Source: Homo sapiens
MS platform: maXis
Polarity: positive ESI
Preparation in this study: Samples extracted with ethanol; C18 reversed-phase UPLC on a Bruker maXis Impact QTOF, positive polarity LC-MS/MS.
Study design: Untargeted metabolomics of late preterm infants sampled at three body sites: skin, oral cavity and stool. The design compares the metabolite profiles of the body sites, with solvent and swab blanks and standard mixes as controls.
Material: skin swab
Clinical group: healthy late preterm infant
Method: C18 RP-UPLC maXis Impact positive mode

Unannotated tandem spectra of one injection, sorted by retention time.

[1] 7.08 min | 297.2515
strong (>30%): 95.088 109.105 135.120 153.133 183.143
medium (5-30%): 79.058 81.072 83.089 91.059 93.073 97.068 107.089 111.083 121.104 154.138 169.127 169.164 181.165 184.148 251.244 261.226 279.243

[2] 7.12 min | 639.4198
strong (>30%): 639.422
medium (5-30%): 133.090
weak (<5%): 89.063 102.073 121.070 124.085 135.087 144.081 149.100 166.095 177.117 188.107 247.215 261.231 291.243 407.214 451.236 636.391 636.457 636.891 637.404 637.899

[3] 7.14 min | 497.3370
strong (>30%): 497.336
medium (5-30%): 133.091 494.326 494.827 495.328
weak (<5%): 89.063 121.069 135.085 177.117 240.115 241.223 251.084 375.215 451.244 495.829

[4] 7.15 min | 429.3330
strong (>30%): 429.334
weak (<5%): 89.064 107.088 133.091 163.033 174.080 207.062 251.089 324.333 368.188 369.182 371.221 389.197 393.330 406.276 406.770 427.311

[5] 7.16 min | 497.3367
strong (>30%): 497.336
medium (5-30%): 89.063 133.092 494.330 494.828 495.331
weak (<5%): 71.089 73.033 85.101 87.048 144.080 177.117 196.095 241.227 251.092 277.103 333.198 375.214 419.238 472.309 495.821

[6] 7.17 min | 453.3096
strong (>30%): 450.300 453.309
medium (5-30%): 133.091 450.803 451.308
weak (<5%): 89.061 144.085 177.118 178.120 207.059 241.225 251.087 275.118 277.107 278.114 318.726 371.215 428.282 437.238 451.798

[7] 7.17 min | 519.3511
strong (>30%): 517.389 519.350
medium (5-30%): 133.091 516.340 516.840
weak (<5%): 89.063 144.083 177.117 251.087 333.203

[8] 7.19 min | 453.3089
strong (>30%): 450.298 453.308
medium (5-30%): 89.063 133.091 428.285 450.802 451.302
weak (<5%): 87.048 105.036 117.090 121.104 124.085 144.080 177.119 207.059 233.078 251.065 251.087 275.124 277.105 428.783 451.807

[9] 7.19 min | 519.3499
strong (>30%): 517.389 519.350
medium (5-30%): 133.090 516.337 516.843
weak (<5%): 89.064 144.082 177.118 277.105 289.172

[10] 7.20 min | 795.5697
strong (>30%): 795.569
weak (<5%): 133.090 793.552

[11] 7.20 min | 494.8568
strong (>30%): 89.063 133.091 144.082 166.095 177.119 472.311 492.309
medium (5-30%): 85.104 102.072 207.058 221.144 241.221 251.087 277.100 333.196 472.820 492.818 493.256 493.321

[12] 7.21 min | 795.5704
strong (>30%): 795.569
weak (<5%): 133.091 792.621 793.555

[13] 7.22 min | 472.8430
strong (>30%): 85.105 89.063 124.084 133.090 154.093 177.119 251.090 333.199 450.302 471.306
medium (5-30%): 109.107 144.082 221.051 233.078 239.063 277.104 287.156 375.210 405.175 470.299 470.351

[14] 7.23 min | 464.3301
strong (>30%): 89.063 133.089 177.118 333.196 433.205
medium (5-30%): 71.089 85.104 111.119 144.081 151.108 186.093 251.088 283.180 289.174 318.207 337.167 375.213 419.234 439.280 461.304 462.302

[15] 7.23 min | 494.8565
strong (>30%): 89.063 133.090 144.079 177.116 241.226 251.086 277.099 333.200 472.315 492.313 492.814 493.323
medium (5-30%): 80.057 87.047 102.071 124.079 221.143 289.176 377.228 493.254

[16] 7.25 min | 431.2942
strong (>30%): 428.283 428.786 429.332 431.292
medium (5-30%): 89.062 133.087 207.057 251.086 277.105
weak (<5%): 124.084 145.022 177.119 181.043 197.019 225.068 233.077 252.093 321.129 406.264 406.774 407.277 429.778

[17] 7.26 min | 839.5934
strong (>30%): 839.593
weak (<5%): 133.090 177.117 836.646 837.579

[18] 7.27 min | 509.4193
strong (>30%): 133.089 507.342
medium (5-30%): 85.103 89.063 177.118 289.170
weak (<5%): 71.090 107.074 113.137 134.094 166.094 221.147 327.210 333.199 375.208 377.223 465.385

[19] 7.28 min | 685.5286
strong (>30%): 89.063 133.090 177.117
medium (5-30%): 85.103 87.048 113.137 117.094 131.074 178.123 183.214 221.145 355.293 682.442 683.452 685.527
weak (<5%): 127.151 175.102 271.270 315.298 362.238 619.448 683.931

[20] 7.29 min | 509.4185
strong (>30%): 89.062 133.090 177.116 507.341
medium (5-30%): 71.088 85.104 86.108 90.067 144.082 221.144 283.186 289.170 327.212 333.199 377.233
weak (<5%): 83.090 87.047 107.075 127.154 183.215 340.226 443.312

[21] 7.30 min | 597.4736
strong (>30%): 89.062 133.089 177.116
medium (5-30%): 85.104 87.047 117.093 127.152 134.093 149.065 183.216 221.143 371.234 381.106 415.268 479.175 595.396 597.480
weak (<5%): 71.089 111.120 227.244 233.085 318.214

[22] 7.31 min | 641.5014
strong (>30%): 89.062 133.089 177.117
medium (5-30%): 71.091 85.104 113.135 117.093 134.091 183.215 221.146 362.236 459.286 639.424
weak (<5%): 99.119 111.119 125.136 131.076 227.242 309.205 315.304 327.209 638.414

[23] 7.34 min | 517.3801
strong (>30%): 517.384
weak (<5%): 85.104 89.062 105.037 124.084 133.090 144.079 177.119 233.079 251.084 289.173 362.241 474.195 494.325 514.318 514.827 515.323 515.366

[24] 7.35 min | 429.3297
strong (>30%): 429.330
weak (<5%): 80.059 87.047 89.065 102.070 109.106 133.090 163.031 177.118 181.038 207.060 233.075 251.083 262.133 274.189 277.107 321.130 406.266 406.769 427.314

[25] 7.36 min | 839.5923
strong (>30%): 839.593
weak (<5%): 133.088 837.575

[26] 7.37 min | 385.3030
strong (>30%): 385.302
medium (5-30%): 207.057 251.088 277.102 362.745
weak (<5%): 89.064 161.069 163.032 183.081 196.088 218.102 225.072 233.076 240.118 252.089 271.133 274.182 293.149 296.200 321.130 362.246 365.152

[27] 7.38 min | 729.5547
strong (>30%): 89.063 133.089 177.117
medium (5-30%): 85.104 113.136 117.095 127.151 134.090 178.119 183.215 221.144 227.242 265.173 271.271 315.295
weak (<5%): 87.048 141.167 161.120 175.101 726.491 727.459 729.549

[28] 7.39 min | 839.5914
strong (>30%): 839.591
weak (<5%): 133.090 177.115 501.272 836.647 837.573

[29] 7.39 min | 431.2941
strong (>30%): 429.328
medium (5-30%): 133.089 428.283 428.784 431.291
weak (<5%): 102.069 177.118 205.099 207.056 233.074 251.088 277.105 406.268

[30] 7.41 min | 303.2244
strong (>30%): 89.027
medium (5-30%): 71.016 145.089 161.069
weak (<5%): 90.030 99.013

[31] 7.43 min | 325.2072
strong (>30%): 325.206
medium (5-30%): 269.142
weak (<5%): 207.022 207.057 295.075

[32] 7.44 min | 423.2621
strong (>30%): 152.999 180.994
medium (5-30%): 134.988 162.983 199.005
weak (<5%): 181.998 237.059

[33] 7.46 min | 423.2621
strong (>30%): 152.999 162.983 180.994
medium (5-30%): 134.988 199.005
weak (<5%): 181.998 237.058

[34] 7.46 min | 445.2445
strong (>30%): 443.346
medium (5-30%): 389.180 445.244
weak (<5%): 179.073 259.041 315.104 333.116

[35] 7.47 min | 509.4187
strong (>30%): 89.062 133.089 296.201
medium (5-30%): 71.089 85.104 90.064 99.120 134.094 177.117 183.215 274.183 283.183 296.704 297.207 327.209 367.095 441.165 507.324
weak (<5%): 111.124 195.124 385.104 465.386

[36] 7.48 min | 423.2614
strong (>30%): 152.998 162.983 180.994
medium (5-30%): 134.987 199.005
weak (<5%): 181.998 237.058

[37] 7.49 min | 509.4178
strong (>30%): 89.063 133.090 177.116 296.201
medium (5-30%): 85.104 87.048 134.092 183.211 274.187 283.180 284.187 296.702 327.211 333.200 341.115 367.090 385.101 441.158 465.394 507.339
weak (<5%): 195.125 289.173

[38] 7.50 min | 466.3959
strong (>30%): 89.062 133.090 177.117 180.994
medium (5-30%): 71.088 85.103 87.048 97.104 117.097 134.095 151.101 153.000 161.072 162.982 195.127 199.005 237.059 252.172 283.180 296.195 321.128 451.329

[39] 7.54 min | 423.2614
strong (>30%): 152.998 162.983 180.994
medium (5-30%): 134.987 199.005
weak (<5%): 89.062 181.998 237.058

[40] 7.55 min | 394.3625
strong (>30%): 89.063 133.089 195.127
medium (5-30%): 71.090 85.104 151.098 177.119 377.341

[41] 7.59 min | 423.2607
strong (>30%): 152.998 162.983 180.994
medium (5-30%): 89.062 134.987 181.998 199.005
weak (<5%): 133.089 163.987 237.058

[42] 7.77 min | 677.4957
strong (>30%): 365.145 677.496
medium (5-30%): 337.112 366.149
weak (<5%): 338.114 367.151 675.432 675.468

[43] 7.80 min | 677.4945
strong (>30%): 365.144 677.495
medium (5-30%): 337.112 366.147
weak (<5%): 338.114 675.479

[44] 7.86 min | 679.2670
strong (>30%): 337.112 365.144 677.495
medium (5-30%): 338.114 366.147
weak (<5%): 367.151

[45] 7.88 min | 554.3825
strong (>30%): 554.384
medium (5-30%): 551.370
weak (<5%): 117.094 133.089 551.638

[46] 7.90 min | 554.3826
strong (>30%): 554.384
weak (<5%): 177.115 455.393 551.382 551.881 552.381

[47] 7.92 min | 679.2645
strong (>30%): 337.111 365.144 677.496
medium (5-30%): 338.116 366.147
weak (<5%): 367.152

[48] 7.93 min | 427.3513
strong (>30%): 427.347
medium (5-30%): 151.080 179.076 225.080
weak (<5%): 227.178 411.369

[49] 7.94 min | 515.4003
strong (>30%): 515.402
medium (5-30%): 513.384
weak (<5%): 513.348

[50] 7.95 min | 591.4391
strong (>30%): 411.371 412.374 589.441
weak (<5%): 413.378 429.381 591.442

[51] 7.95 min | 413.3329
strong (>30%): 413.332
medium (5-30%): 411.371
weak (<5%): 149.064

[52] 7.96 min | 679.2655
strong (>30%): 337.113 365.144 677.495
medium (5-30%): 338.115 366.149
weak (<5%): 367.151

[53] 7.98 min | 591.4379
strong (>30%): 411.371 412.374 589.441
weak (<5%): 413.377 429.385 430.386

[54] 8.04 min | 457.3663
strong (>30%): 421.357 455.361
medium (5-30%): 135.120 175.153 215.145 283.212 403.344 422.361 437.351 439.368 440.371
weak (<5%): 107.088 133.107 147.120 149.062 149.096 149.137 173.134 189.166 233.162 327.273 438.358

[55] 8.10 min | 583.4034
strong (>30%): 583.403
weak (<5%): 89.063 97.101 117.094 133.091 175.135 177.114 267.161 337.106 338.114 483.376 505.341 580.368 580.401 581.404

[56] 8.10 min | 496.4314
strong (>30%): 133.091 365.198 439.202 441.222 493.339 494.342 494.578
medium (5-30%): 89.062 393.189 442.221 494.307

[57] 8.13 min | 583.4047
strong (>30%): 583.404
weak (<5%): 117.094 133.086 227.132 267.163 337.111 483.374 558.025 580.353 580.394 580.909 581.359 581.412

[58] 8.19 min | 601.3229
strong (>30%): 315.103 601.322
medium (5-30%): 179.071 259.039 471.185 499.253 527.247 545.260
weak (<5%): 177.033 260.043 316.104 365.144 371.131 427.195 443.190 445.203 472.188 489.195 500.255 501.269 528.251 546.261

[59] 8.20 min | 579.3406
strong (>30%): 180.993 235.004 262.999
medium (5-30%): 152.997 162.981 199.005 216.993 219.010 237.057 244.989 264.003 281.011 319.065 449.202
weak (<5%): 145.006 236.008 275.072 291.068 293.121 337.073 375.127 393.139

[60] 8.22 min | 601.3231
strong (>30%): 315.103 601.323
medium (5-30%): 179.071 259.039 316.106 471.185 499.253 527.248 545.259
weak (<5%): 177.033 213.033 215.048 241.026 260.043 427.196 443.190 445.206 472.188 500.256 501.265 528.252 546.262
